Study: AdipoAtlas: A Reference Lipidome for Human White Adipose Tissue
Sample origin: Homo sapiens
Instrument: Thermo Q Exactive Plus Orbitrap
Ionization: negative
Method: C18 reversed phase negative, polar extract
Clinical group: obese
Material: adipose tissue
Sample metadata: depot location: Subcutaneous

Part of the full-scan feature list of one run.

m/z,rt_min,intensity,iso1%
432.865,23.45,9.0e4,-
634.890,23.45,8.9e4,-
366.875,23.45,5.6e4,-
570.837,23.45,5.5e4,-
502.850,23.46,6.2e4,-
134.047,23.52,6.3e4,-
158.975,23.52,6.2e5,-
158.978,23.55,1.1e6,-
181.976,23.56,4.1e4,-
1323.932,23.57,5.9e4,-
205.014,23.59,7.2e4,-
1324.936,23.60,5.7e4,-
181.976,23.65,3.9e4,-
205.014,23.72,7.1e4,-
158.978,23.73,1.2e6,-
181.976,23.78,3.7e4,-
231.931,23.83,2.0e5,-
158.978,23.84,1.2e6,-
589.901,23.89,1.0e5,-
860.847,23.89,8.5e4,-
216.937,23.89,5.8e4,-
506.861,23.89,3.9e4,-
134.865,23.90,9.5e5,-
137.024,23.91,1.0e5,-
590.902,23.93,4.2e4,-
158.978,23.94,1.2e6,-
704.815,23.96,4.0e4,-
512.878,23.97,1.3e5,-
636.827,23.97,5.0e4,-
638.824,23.97,4.1e4,-
263.877,23.97,7.2e4,-
850.818,23.97,5.2e4,-
928.835,23.97,4.5e4,-
740.846,24.02,5.2e4,-
187.942,24.04,9.3e4,-
186.982,24.08,5.7e4,-
160.976,24.10,2.0e5,-
181.976,24.13,3.9e4,-
205.014,24.15,8.9e4,-
204.017,24.15,7.4e4,-
239.129,24.16,3.9e4,-
160.976,24.16,2.1e5,-
112.999,24.16,3.8e4,-
181.976,24.17,4.2e4,-
105.017,24.18,1.4e5,-
204.124,24.18,1.3e5,-
205.014,24.18,8.8e4,-
138.987,24.18,6.9e4,-
133.012,24.18,5.8e4,-
104.021,24.21,6.2e4,-
112.983,24.22,6.8e4,-
160.976,24.23,2.2e5,-
181.976,24.24,4.5e4,-
762.600,24.27,4.6e4,-
761.597,24.31,8.2e4,-
724.872,24.41,2.8e5,-
604.872,24.41,1.6e5,-
808.834,24.41,3.8e4,-
718.855,24.42,1.3e5,-
662.830,24.42,4.2e4,-
579.872,24.42,3.7e4,-
716.840,24.43,4.3e4,-
443.897,24.43,4.2e4,-
556.874,24.43,4.1e4,-
650.868,24.44,2.1e5,-
782.831,24.44,9.8e4,-
860.847,24.44,8.3e4,-
786.843,24.44,7.9e4,-
500.853,24.44,7.7e4,-
850.818,24.44,5.8e4,-
605.888,24.44,5.7e4,-
574.848,24.44,4.0e4,-
181.976,24.44,4.0e4,-
469.913,24.45,8.7e4,-
648.853,24.45,6.9e4,-
928.834,24.45,5.0e4,-
583.884,24.45,4.2e4,-
265.875,24.46,4.4e4,-
672.859,24.47,1.0e5,-
634.890,24.47,9.8e4,25
590.902,24.47,4.7e4,-
526.855,24.48,6.5e4,-
598.855,24.48,4.6e4,-
854.830,24.48,4.5e4,-
725.876,24.48,4.5e4,-
134.865,24.48,1.0e6,-
537.900,24.51,8.4e4,-
708.826,24.51,5.9e4,-
323.909,24.51,3.9e4,-
488.887,24.51,3.9e4,-
181.976,24.51,3.7e4,-
578.869,24.52,3.6e5,-
646.856,24.52,2.4e5,-
572.851,24.52,9.4e4,-
568.840,24.52,6.9e4,-
640.839,24.52,6.7e4,-
522.914,24.52,5.2e4,-
134.865,24.53,1.0e6,-
434.862,24.53,5.2e4,-
704.815,24.53,4.8e4,-
